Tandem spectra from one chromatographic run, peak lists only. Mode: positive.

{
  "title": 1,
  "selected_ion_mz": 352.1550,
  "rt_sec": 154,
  "mz": [70.065, 84.046, 102.057, 120.082, 121.079, 129.105, 130.053, 136.079, 141.105, 148.062, 170.049, 177.106, 179.001, 205.088, 247.040, 279.137],
  "i": [5, 7, 4, 100, 6, 7, 12, 6, 5, 17, 7, 4, 7, 5, 4, 5]
}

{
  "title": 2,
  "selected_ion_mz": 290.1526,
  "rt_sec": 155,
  "mz": [70.067, 84.046, 102.057, 103.056, 112.088, 115.087, 120.082, 121.085, 129.103, 141.069, 158.096, 159.079, 160.078, 170.082, 175.121, 181.099, 187.074, 187.111, 209.095, 229.134, 251.117, 269.131],
  "i": [6, 5, 9, 25, 6, 6, 100, 11, 4, 9, 5, 15, 3, 3, 7, 3, 6, 3, 3, 8, 4, 3]
}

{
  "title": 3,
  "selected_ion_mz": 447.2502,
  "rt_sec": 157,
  "mz": [72.082, 84.045, 86.096, 102.056, 120.067, 138.093, 156.106, 183.115, 184.116, 185.169, 201.127, 202.129, 211.109, 219.137, 229.122, 230.125, 231.126, 235.096, 312.161, 328.194, 330.169, 429.239],
  "i": [17, 4, 2, 14, 9, 2, 3, 11, 2, 3, 100, 10, 2, 21, 73, 8, 2, 3, 3, 3, 1, 1]
}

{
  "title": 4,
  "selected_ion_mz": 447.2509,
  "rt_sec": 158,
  "mz": [72.082, 73.085, 74.061, 84.047, 86.097, 102.056, 120.068, 134.048, 156.104, 173.131, 183.115, 185.167, 201.127, 202.130, 213.164, 217.086, 219.137, 229.122, 230.125, 235.096, 312.161, 328.190],
  "i": [23, 3, 3, 5, 11, 17, 10, 3, 3, 3, 12, 19, 100, 13, 7, 6, 20, 82, 9, 20, 5, 3]
}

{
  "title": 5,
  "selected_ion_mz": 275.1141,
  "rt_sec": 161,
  "mz": [84.045, 136.077, 136.936, 150.972, 172.956, 178.078, 213.924, 217.108, 259.121, 275.114],
  "i": [2, 4, 2, 2, 2, 2, 2, 18, 6, 100]
}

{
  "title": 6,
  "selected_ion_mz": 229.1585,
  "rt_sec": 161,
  "mz": [70.066, 72.082, 72.938, 84.080, 86.098, 90.951, 97.969, 113.966, 114.974, 116.072, 118.945, 128.952, 135.947, 136.954, 141.960, 145.935, 146.962, 153.956, 154.966, 163.944, 181.954, 188.922],
  "i": [35, 8, 7, 5, 42, 10, 7, 11, 7, 100, 24, 9, 10, 17, 5, 9, 5, 6, 5, 16, 15, 5]
}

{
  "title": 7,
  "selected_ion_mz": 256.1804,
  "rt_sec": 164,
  "mz": [87.046, 89.061, 90.065, 107.072, 133.088, 134.093, 139.055, 151.100, 177.116, 195.128, 239.153, 240.157],
  "i": [2, 100, 3, 3, 47, 2, 2, 6, 8, 6, 11, 1]
}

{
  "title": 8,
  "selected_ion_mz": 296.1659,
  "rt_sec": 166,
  "mz": [70.066, 84.046, 84.082, 91.056, 93.071, 103.056, 104.058, 105.046, 119.075, 120.083, 121.085, 129.104, 130.052, 130.106, 148.062, 155.120, 182.133, 183.117, 200.145, 219.102, 226.159, 228.140],
  "i": [7, 1, 17, 2, 3, 22, 2, 2, 1, 100, 8, 39, 2, 3, 2, 2, 2, 2, 1, 2, 4, 2]
}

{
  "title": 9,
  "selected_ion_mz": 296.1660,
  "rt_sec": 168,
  "mz": [70.067, 84.046, 84.082, 86.098, 91.054, 93.071, 102.057, 103.056, 104.060, 120.083, 121.087, 125.071, 129.104, 130.052, 130.108, 131.055, 136.077, 148.063, 169.138, 200.141, 209.132, 226.158],
  "i": [9, 5, 23, 2, 5, 3, 3, 18, 2, 100, 7, 2, 42, 3, 3, 2, 3, 4, 2, 3, 3, 7]
}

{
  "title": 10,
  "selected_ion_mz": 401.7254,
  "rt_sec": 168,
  "mz": [84.045, 84.082, 102.057, 129.104, 130.107, 141.105, 169.101, 171.152, 181.065, 186.127, 199.075, 199.146, 209.058, 214.122, 226.087, 228.173, 244.098, 245.117, 262.144, 263.147, 280.135, 361.215],
  "i": [21, 30, 10, 100, 11, 11, 12, 17, 22, 23, 17, 10, 13, 10, 22, 12, 17, 15, 62, 11, 38, 17]
}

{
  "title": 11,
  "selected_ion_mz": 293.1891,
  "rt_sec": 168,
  "mz": [72.082, 84.046, 84.082, 86.097, 102.057, 103.055, 110.074, 120.083, 125.072, 129.104, 130.053, 136.079, 148.062, 151.127, 165.140, 169.135, 181.136, 197.136, 206.133, 209.132, 226.160, 262.197],
  "i": [8, 31, 57, 22, 11, 24, 19, 100, 10, 51, 29, 16, 22, 10, 13, 20, 11, 14, 11, 25, 23, 18]
}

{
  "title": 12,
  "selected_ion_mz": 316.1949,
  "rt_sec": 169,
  "mz": [70.067, 84.047, 84.082, 87.045, 89.062, 110.069, 113.061, 129.104, 131.074, 133.090, 157.099, 175.099, 185.097, 229.158],
  "i": [21, 6, 5, 100, 20, 4, 5, 4, 6, 8, 10, 10, 10, 17]
}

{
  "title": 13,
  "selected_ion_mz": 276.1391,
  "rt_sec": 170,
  "mz": [70.065, 99.058, 118.067, 130.068, 132.084, 142.067, 144.083, 145.087, 146.063, 147.066, 158.087, 159.095, 160.079, 160.097, 169.934, 170.063, 188.074, 189.077, 190.079, 205.101, 213.925, 274.191],
  "i": [1, 3, 7, 4, 7, 2, 15, 1, 58, 5, 2, 14, 2, 2, 2, 8, 100, 9, 1, 5, 2, 2]
}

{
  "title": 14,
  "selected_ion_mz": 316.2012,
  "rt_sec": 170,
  "mz": [84.045, 84.085, 85.066, 87.045, 89.060, 99.047, 110.074, 115.040, 120.084, 123.117, 126.058, 129.103, 131.074, 144.069, 157.102, 159.068, 175.102, 176.095, 199.933, 216.127, 229.158, 240.911],
  "i": [6, 5, 4, 100, 7, 9, 4, 11, 4, 4, 7, 6, 9, 4, 6, 41, 4, 16, 4, 72, 6, 4]
}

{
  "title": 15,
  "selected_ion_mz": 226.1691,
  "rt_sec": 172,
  "mz": [59.051, 84.083, 89.061, 90.949, 97.971, 103.077, 104.081, 113.965, 116.973, 117.982, 118.944, 128.951, 131.974, 133.088, 135.948, 136.957, 147.107, 163.945, 165.115, 177.115, 181.953, 209.141],
  "i": [7, 2, 56, 3, 3, 100, 3, 2, 3, 2, 8, 2, 2, 14, 3, 7, 5, 5, 4, 2, 4, 7]
}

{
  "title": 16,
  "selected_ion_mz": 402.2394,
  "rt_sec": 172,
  "mz": [69.035, 84.082, 85.031, 87.044, 89.060, 99.046, 111.045, 120.081, 129.056, 129.105, 133.088, 134.090, 147.068, 151.099, 173.083, 177.117, 191.094, 195.126, 225.175, 239.153, 240.160, 385.214],
  "i": [15, 8, 7, 13, 71, 8, 18, 8, 46, 37, 100, 8, 43, 10, 12, 45, 10, 13, 8, 81, 13, 25]
}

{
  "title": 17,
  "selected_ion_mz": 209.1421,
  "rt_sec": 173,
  "mz": [59.051, 87.045, 89.061, 103.077, 116.964, 132.959, 133.089, 134.977, 168.928, 176.988, 179.007],
  "i": [13, 4, 66, 100, 6, 5, 6, 5, 7, 6, 5]
}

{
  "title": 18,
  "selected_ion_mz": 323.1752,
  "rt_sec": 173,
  "mz": [69.035, 81.034, 83.051, 84.082, 85.030, 87.045, 89.062, 99.045, 103.041, 111.046, 113.061, 125.063, 127.076, 129.057, 131.072, 137.062, 155.073, 173.083, 199.101, 303.147, 321.156, 323.175],
  "i": [24, 9, 40, 8, 13, 100, 38, 72, 8, 57, 8, 14, 7, 25, 14, 11, 30, 11, 10, 21, 7, 8]
}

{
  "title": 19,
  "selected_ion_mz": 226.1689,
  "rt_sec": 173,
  "mz": [89.061, 90.949, 97.970, 103.077, 113.963, 114.973, 116.975, 117.980, 118.945, 128.949, 131.978, 133.088, 135.949, 136.954, 141.963, 145.933, 146.963, 154.967, 159.974, 163.943, 181.955, 209.141],
  "i": [50, 8, 12, 100, 6, 5, 9, 6, 24, 8, 5, 16, 11, 16, 6, 8, 6, 5, 5, 19, 9, 7]
}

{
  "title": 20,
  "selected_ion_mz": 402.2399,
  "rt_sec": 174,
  "mz": [69.035, 83.050, 85.030, 87.045, 89.061, 99.045, 111.046, 129.057, 131.072, 133.088, 134.091, 147.068, 151.100, 155.074, 173.084, 175.100, 177.116, 195.127, 239.153, 240.156, 367.202, 385.214],
  "i": [19, 21, 13, 29, 82, 15, 53, 65, 5, 100, 5, 23, 12, 5, 10, 6, 21, 15, 73, 9, 11, 13]
}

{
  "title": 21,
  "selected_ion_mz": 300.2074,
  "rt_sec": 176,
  "mz": [87.046, 89.061, 90.064, 107.072, 133.088, 134.092, 151.100, 177.116, 195.127, 239.154, 283.181, 284.185],
  "i": [3, 100, 4, 3, 63, 3, 2, 16, 4, 5, 11, 1]
}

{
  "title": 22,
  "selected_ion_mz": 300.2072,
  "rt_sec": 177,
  "mz": [87.045, 89.061, 90.065, 107.072, 133.088, 134.092, 151.100, 177.116, 195.126, 239.154, 283.181],
  "i": [2, 100, 3, 3, 58, 3, 2, 14, 4, 4, 8]
}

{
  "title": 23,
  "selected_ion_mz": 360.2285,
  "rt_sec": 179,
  "mz": [72.083, 84.083, 87.046, 88.048, 89.060, 103.055, 113.061, 120.083, 121.085, 129.104, 130.087, 131.072, 133.088, 147.115, 157.090, 159.094, 183.116, 201.126, 219.126, 229.121, 245.098, 248.163],
  "i": [9, 14, 100, 5, 10, 9, 14, 76, 11, 20, 9, 16, 11, 13, 4, 12, 8, 19, 8, 10, 7, 13]
}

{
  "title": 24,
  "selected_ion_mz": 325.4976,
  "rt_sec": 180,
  "mz": [84.046, 84.082, 86.098, 102.056, 110.073, 113.110, 120.083, 129.105, 130.089, 141.068, 141.105, 147.117, 156.104, 159.080, 176.084, 194.096, 201.127, 221.107, 249.103, 250.086, 257.145, 267.113],
  "i": [19, 20, 16, 23, 100, 7, 27, 10, 13, 13, 12, 11, 12, 17, 10, 7, 32, 23, 16, 6, 10, 15]
}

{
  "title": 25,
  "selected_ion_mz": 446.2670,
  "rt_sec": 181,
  "mz": [69.034, 85.030, 89.061, 99.046, 110.073, 111.046, 129.057, 133.088, 134.092, 147.069, 151.100, 173.084, 177.116, 191.096, 195.127, 221.142, 239.154, 283.181, 284.185, 411.229, 429.240, 430.245],
  "i": [6, 7, 63, 6, 4, 14, 36, 100, 11, 23, 5, 15, 42, 8, 12, 5, 13, 81, 11, 5, 19, 5]
}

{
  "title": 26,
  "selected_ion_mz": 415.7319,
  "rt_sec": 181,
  "mz": [70.066, 84.046, 84.082, 120.082, 129.104, 130.053, 130.106, 148.064, 184.079, 186.129, 219.100, 222.126, 226.159, 240.140, 241.141, 245.134, 258.168, 297.198, 347.198, 369.199, 373.232, 387.210],
  "i": [4, 4, 23, 16, 100, 4, 7, 10, 4, 4, 5, 8, 25, 15, 6, 4, 5, 7, 12, 7, 5, 9]
}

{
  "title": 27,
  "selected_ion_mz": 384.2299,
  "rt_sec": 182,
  "mz": [69.035, 83.051, 87.046, 89.061, 99.046, 101.062, 111.046, 113.062, 117.057, 125.062, 129.057, 131.073, 133.088, 143.073, 155.074, 173.085, 175.101, 177.116, 199.101, 217.111, 261.139, 367.203],
  "i": [12, 16, 38, 54, 100, 8, 46, 12, 11, 11, 46, 10, 52, 12, 74, 47, 7, 12, 7, 33, 12, 49]
}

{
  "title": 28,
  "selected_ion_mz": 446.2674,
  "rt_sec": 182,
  "mz": [69.035, 83.050, 85.030, 87.046, 89.061, 99.046, 111.046, 129.057, 131.072, 133.089, 134.091, 147.068, 151.100, 173.084, 177.116, 178.120, 195.127, 239.153, 283.180, 284.184, 411.229, 429.240],
  "i": [11, 11, 6, 16, 71, 10, 40, 47, 6, 100, 8, 20, 7, 15, 34, 5, 10, 12, 54, 6, 11, 13]
}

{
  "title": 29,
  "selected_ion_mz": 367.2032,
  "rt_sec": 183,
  "mz": [69.035, 83.050, 87.046, 89.061, 95.050, 99.045, 111.046, 113.061, 125.062, 129.057, 131.073, 133.089, 137.064, 151.099, 155.074, 173.085, 175.101, 199.100, 261.138, 347.172, 365.185, 367.201],
  "i": [26, 38, 92, 70, 8, 100, 86, 9, 23, 34, 25, 41, 19, 14, 67, 16, 12, 12, 12, 18, 10, 17]
}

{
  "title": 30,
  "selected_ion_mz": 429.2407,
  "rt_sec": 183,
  "mz": [70.066, 84.083, 86.097, 87.045, 89.061, 110.073, 111.046, 129.058, 129.104, 133.087, 156.080, 186.127, 199.112, 226.088, 226.123, 227.107, 244.099, 249.103, 267.114, 341.152, 342.154, 412.227],
  "i": [41, 24, 36, 25, 34, 63, 35, 42, 71, 40, 100, 27, 68, 21, 20, 97, 51, 26, 44, 86, 28, 22]
}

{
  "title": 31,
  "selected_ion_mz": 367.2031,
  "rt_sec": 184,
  "mz": [69.035, 81.034, 83.051, 85.030, 87.046, 89.061, 90.065, 95.051, 99.046, 100.049, 111.046, 113.061, 125.062, 129.057, 131.073, 133.088, 137.062, 151.099, 155.073, 173.084, 175.100, 367.202],
  "i": [30, 7, 42, 11, 100, 68, 7, 7, 76, 6, 70, 7, 19, 27, 16, 31, 9, 6, 34, 12, 7, 9]
}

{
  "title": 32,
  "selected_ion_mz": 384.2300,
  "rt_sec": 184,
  "mz": [69.035, 83.051, 85.030, 87.046, 89.061, 99.046, 111.046, 125.062, 129.058, 131.073, 133.088, 137.062, 151.099, 155.073, 173.085, 175.100, 195.126, 199.101, 217.112, 261.138, 367.203, 368.206],
  "i": [25, 26, 16, 100, 85, 60, 84, 23, 52, 22, 76, 12, 14, 67, 36, 21, 12, 13, 13, 20, 79, 12]
}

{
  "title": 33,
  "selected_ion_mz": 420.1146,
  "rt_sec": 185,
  "mz": [110.071, 129.106, 179.004, 192.010, 204.012, 205.020, 220.006, 222.022, 223.030, 248.038, 249.047, 272.039, 292.066, 302.051, 332.058, 333.067, 347.085, 350.072, 375.097, 377.095, 378.098, 420.117],
  "i": [16, 23, 22, 16, 23, 20, 16, 82, 14, 26, 35, 78, 24, 15, 23, 24, 50, 31, 15, 100, 23, 86]
}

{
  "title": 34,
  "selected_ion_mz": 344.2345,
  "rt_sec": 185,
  "mz": [87.046, 89.061, 90.065, 107.072, 133.089, 134.092, 151.100, 177.116, 178.119, 195.127, 221.143, 239.154, 283.181, 327.208],
  "i": [3, 100, 4, 3, 74, 4, 2, 19, 1, 2, 2, 3, 4, 11]
}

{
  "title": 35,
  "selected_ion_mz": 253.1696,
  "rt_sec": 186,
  "mz": [59.053, 89.061, 90.066, 90.950, 102.094, 103.077, 107.071, 133.088, 167.924, 170.921, 179.936, 180.913, 185.929, 186.938, 188.927, 203.943, 204.948, 205.934, 206.939, 227.942],
  "i": [11, 63, 4, 3, 4, 100, 5, 15, 3, 4, 3, 3, 3, 4, 6, 6, 6, 5, 4, 4]
}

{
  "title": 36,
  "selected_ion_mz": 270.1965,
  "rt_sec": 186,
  "mz": [59.052, 87.045, 89.061, 90.065, 103.077, 104.081, 107.073, 123.119, 133.088, 134.093, 145.051, 147.105, 165.115, 177.116, 209.140, 253.169],
  "i": [7, 1, 53, 2, 100, 4, 2, 2, 25, 1, 1, 8, 1, 4, 2, 6]
}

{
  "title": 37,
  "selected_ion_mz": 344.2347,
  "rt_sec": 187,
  "mz": [87.045, 89.061, 90.064, 107.072, 133.089, 134.092, 151.101, 177.116, 178.119, 195.127, 221.143, 239.155, 283.181, 327.208],
  "i": [3, 100, 5, 3, 66, 4, 1, 16, 1, 2, 2, 3, 3, 9]
}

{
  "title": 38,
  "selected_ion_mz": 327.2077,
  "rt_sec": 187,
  "mz": [87.045, 89.061, 90.064, 99.045, 107.071, 117.093, 120.083, 129.057, 129.105, 133.088, 134.092, 157.091, 158.091, 177.117, 178.126, 239.158, 283.181],
  "i": [3, 100, 3, 1, 2, 1, 1, 1, 2, 41, 2, 1, 1, 9, 1, 2, 2]
}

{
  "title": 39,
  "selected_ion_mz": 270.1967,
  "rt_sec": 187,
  "mz": [89.062, 103.078, 104.081, 123.119, 131.003, 133.089, 147.105, 148.107, 177.117, 188.927, 253.173],
  "i": [65, 100, 4, 4, 4, 38, 13, 3, 8, 3, 7]
}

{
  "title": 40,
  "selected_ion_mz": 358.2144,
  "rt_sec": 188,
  "mz": [70.067, 87.045, 89.061, 90.065, 103.041, 103.077, 104.045, 121.089, 129.104, 131.074, 133.089, 147.070, 163.100, 175.100, 177.116, 191.096, 201.127, 207.129, 209.144, 221.144, 295.179, 341.186],
  "i": [3, 21, 35, 3, 100, 7, 5, 2, 3, 9, 35, 8, 5, 11, 8, 3, 3, 3, 3, 2, 2, 2]
}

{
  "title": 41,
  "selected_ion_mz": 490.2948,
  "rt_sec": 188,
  "mz": [69.035, 85.030, 87.045, 89.061, 111.046, 129.057, 133.089, 134.092, 147.069, 155.074, 173.085, 177.116, 191.095, 195.126, 221.143, 239.154, 283.181, 327.208, 328.212, 455.259, 473.269, 474.271],
  "i": [7, 5, 5, 59, 14, 35, 100, 8, 17, 4, 20, 41, 5, 8, 7, 8, 11, 54, 9, 6, 16, 5]
}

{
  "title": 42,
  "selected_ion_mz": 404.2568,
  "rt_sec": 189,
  "mz": [84.046, 84.083, 87.045, 88.051, 89.060, 91.065, 110.073, 113.063, 129.104, 131.073, 133.088, 157.089, 175.100, 201.125, 351.209, 391.198],
  "i": [7, 6, 100, 7, 12, 4, 16, 14, 11, 11, 19, 8, 7, 5, 4, 9]
}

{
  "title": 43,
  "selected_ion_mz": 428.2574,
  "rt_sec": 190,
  "mz": [83.051, 87.046, 89.061, 99.046, 101.061, 111.046, 113.062, 117.057, 125.062, 129.057, 133.089, 137.063, 143.073, 155.074, 156.077, 173.085, 177.116, 199.101, 217.112, 261.139, 411.230, 412.234],
  "i": [12, 28, 68, 100, 9, 40, 12, 13, 11, 55, 71, 9, 16, 86, 9, 74, 23, 8, 60, 23, 45, 9]
}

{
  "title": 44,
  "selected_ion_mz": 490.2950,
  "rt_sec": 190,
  "mz": [69.035, 83.051, 87.046, 89.062, 99.046, 111.046, 129.057, 129.104, 133.089, 134.093, 147.068, 155.073, 173.084, 175.100, 177.116, 189.091, 205.087, 239.154, 283.180, 327.208, 455.256, 473.269],
  "i": [8, 9, 21, 59, 13, 40, 43, 12, 100, 8, 11, 7, 12, 6, 33, 14, 7, 7, 6, 29, 10, 14]
}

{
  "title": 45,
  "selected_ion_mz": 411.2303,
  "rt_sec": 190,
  "mz": [69.035, 83.050, 87.046, 89.062, 99.046, 111.046, 113.062, 125.062, 129.058, 131.073, 133.089, 137.061, 155.074, 173.086, 175.100, 177.115, 217.111, 243.126, 261.139, 391.202, 409.211, 411.232],
  "i": [11, 19, 54, 82, 100, 60, 13, 22, 37, 13, 62, 13, 77, 21, 13, 15, 10, 11, 18, 22, 13, 12]
}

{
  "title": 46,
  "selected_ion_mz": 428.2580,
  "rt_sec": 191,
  "mz": [69.035, 83.051, 87.046, 89.062, 99.046, 111.046, 125.062, 129.058, 131.073, 133.089, 137.063, 151.100, 155.074, 173.085, 175.101, 177.117, 199.101, 243.128, 261.139, 305.167, 411.231, 412.235],
  "i": [18, 23, 74, 100, 69, 78, 26, 31, 25, 80, 14, 12, 71, 20, 16, 19, 17, 11, 32, 12, 73, 12]
}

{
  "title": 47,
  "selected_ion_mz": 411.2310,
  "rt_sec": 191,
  "mz": [69.035, 83.051, 87.046, 89.061, 95.051, 99.046, 111.046, 113.062, 125.062, 129.058, 131.074, 133.089, 137.063, 151.100, 155.074, 173.085, 175.100, 177.116, 199.102, 243.129, 261.140, 411.231],
  "i": [20, 37, 97, 100, 7, 72, 89, 9, 27, 28, 23, 66, 16, 15, 56, 13, 23, 10, 11, 11, 10, 16]
}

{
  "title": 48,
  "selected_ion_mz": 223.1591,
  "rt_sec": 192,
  "mz": [73.066, 89.061, 98.976, 100.993, 110.978, 113.038, 117.041, 117.094, 119.004, 126.047, 128.990, 131.039, 137.015, 139.055, 143.005, 145.020, 161.017, 163.031, 181.042, 189.047, 203.079, 207.058],
  "i": [19, 36, 15, 43, 20, 35, 12, 24, 50, 26, 12, 17, 25, 17, 16, 45, 13, 100, 64, 28, 15, 45]
}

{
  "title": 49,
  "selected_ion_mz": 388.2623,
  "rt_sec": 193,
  "mz": [87.046, 89.061, 90.065, 107.073, 131.073, 133.089, 134.093, 175.100, 177.116, 178.120, 195.128, 221.143, 239.156, 283.181, 327.208, 371.236, 372.240],
  "i": [4, 100, 5, 2, 2, 97, 6, 1, 33, 3, 2, 3, 2, 3, 5, 14, 2]
}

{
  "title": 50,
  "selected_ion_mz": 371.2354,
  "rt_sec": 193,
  "mz": [87.045, 89.061, 90.065, 107.072, 131.073, 133.089, 134.093, 177.116, 178.119, 195.128, 221.141, 239.154, 327.210, 371.235],
  "i": [4, 100, 6, 3, 1, 84, 5, 18, 1, 1, 1, 1, 2, 2]
}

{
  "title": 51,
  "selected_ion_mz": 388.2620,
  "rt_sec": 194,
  "mz": [87.046, 89.061, 90.065, 107.072, 131.073, 133.089, 134.093, 177.116, 178.120, 221.143, 239.154, 283.182, 327.208, 371.235],
  "i": [5, 100, 5, 3, 1, 75, 5, 21, 2, 2, 1, 1, 2, 7]
}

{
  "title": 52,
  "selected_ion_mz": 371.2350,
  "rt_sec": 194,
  "mz": [87.046, 89.061, 90.064, 107.072, 133.089, 134.091, 177.116],
  "i": [5, 100, 4, 3, 55, 4, 12]
}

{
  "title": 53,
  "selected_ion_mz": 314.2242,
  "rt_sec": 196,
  "mz": [59.051, 87.047, 89.061, 90.065, 103.077, 104.081, 107.073, 133.089, 134.094, 147.105, 148.107, 177.116, 209.145, 253.170, 297.198, 298.203],
  "i": [6, 2, 68, 3, 100, 4, 2, 35, 1, 16, 1, 10, 2, 2, 7, 1]
}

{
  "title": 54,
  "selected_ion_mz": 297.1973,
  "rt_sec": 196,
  "mz": [59.051, 87.045, 89.061, 90.064, 102.094, 103.077, 104.081, 120.084, 130.068, 133.090, 134.091, 147.104, 177.115, 206.942],
  "i": [10, 18, 66, 2, 2, 100, 7, 10, 2, 24, 3, 4, 4, 2]
}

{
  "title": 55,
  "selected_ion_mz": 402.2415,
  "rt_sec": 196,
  "mz": [87.045, 89.062, 90.065, 103.041, 103.078, 104.044, 121.089, 131.074, 133.088, 134.091, 147.068, 163.100, 173.132, 175.101, 177.115, 191.095, 207.130, 221.145, 251.158, 253.171, 349.186, 385.222],
  "i": [16, 38, 2, 100, 5, 7, 2, 17, 43, 4, 9, 5, 3, 9, 16, 4, 3, 2, 2, 2, 2, 2]
}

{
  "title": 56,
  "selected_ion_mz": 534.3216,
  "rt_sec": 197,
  "mz": [83.051, 87.046, 89.061, 99.046, 111.046, 113.061, 129.057, 131.073, 133.089, 134.093, 147.069, 155.073, 173.085, 175.100, 177.116, 195.128, 217.114, 221.144, 239.155, 371.235, 499.284, 517.296],
  "i": [6, 21, 54, 7, 34, 6, 31, 7, 100, 9, 9, 8, 16, 5, 36, 6, 6, 6, 7, 24, 14, 16]
}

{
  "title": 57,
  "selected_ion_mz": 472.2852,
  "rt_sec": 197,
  "mz": [83.051, 87.046, 89.062, 99.046, 111.046, 113.062, 125.063, 129.058, 131.073, 133.089, 137.063, 143.074, 155.074, 173.085, 177.117, 199.102, 217.112, 243.129, 261.140, 305.167, 455.259, 456.262],
  "i": [15, 36, 93, 82, 51, 11, 20, 41, 11, 100, 14, 10, 95, 29, 32, 16, 40, 10, 54, 12, 61, 15]
}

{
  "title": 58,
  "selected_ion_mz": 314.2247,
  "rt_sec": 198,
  "mz": [59.052, 87.046, 89.062, 90.066, 103.078, 104.081, 107.072, 120.086, 133.089, 134.090, 135.094, 147.105, 177.116, 253.172, 297.196],
  "i": [6, 5, 75, 2, 100, 6, 3, 2, 45, 2, 2, 16, 10, 3, 10]
}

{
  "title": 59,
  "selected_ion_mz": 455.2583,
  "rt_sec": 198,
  "mz": [69.035, 83.051, 87.046, 89.062, 99.046, 111.047, 125.063, 129.058, 131.073, 133.089, 137.063, 151.101, 155.074, 173.085, 175.101, 177.117, 199.102, 217.112, 243.129, 261.140, 305.167, 455.259],
  "i": [12, 19, 61, 97, 72, 60, 31, 27, 17, 100, 18, 13, 76, 18, 15, 21, 13, 10, 12, 23, 12, 17]
}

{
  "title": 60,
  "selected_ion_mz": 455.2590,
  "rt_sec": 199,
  "mz": [69.035, 83.051, 87.046, 89.062, 99.046, 111.047, 125.063, 129.058, 131.074, 133.089, 137.063, 151.100, 155.074, 173.085, 175.101, 177.117, 195.128, 199.101, 243.129, 261.140, 305.167, 455.258],
  "i": [13, 25, 70, 100, 65, 72, 31, 21, 19, 95, 16, 17, 67, 14, 22, 18, 10, 13, 13, 11, 10, 17]
}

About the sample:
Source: Leptospira
Acquired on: maXis
Extract: 10 mL culture volume extracted
Method: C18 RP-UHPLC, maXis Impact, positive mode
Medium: EMJH
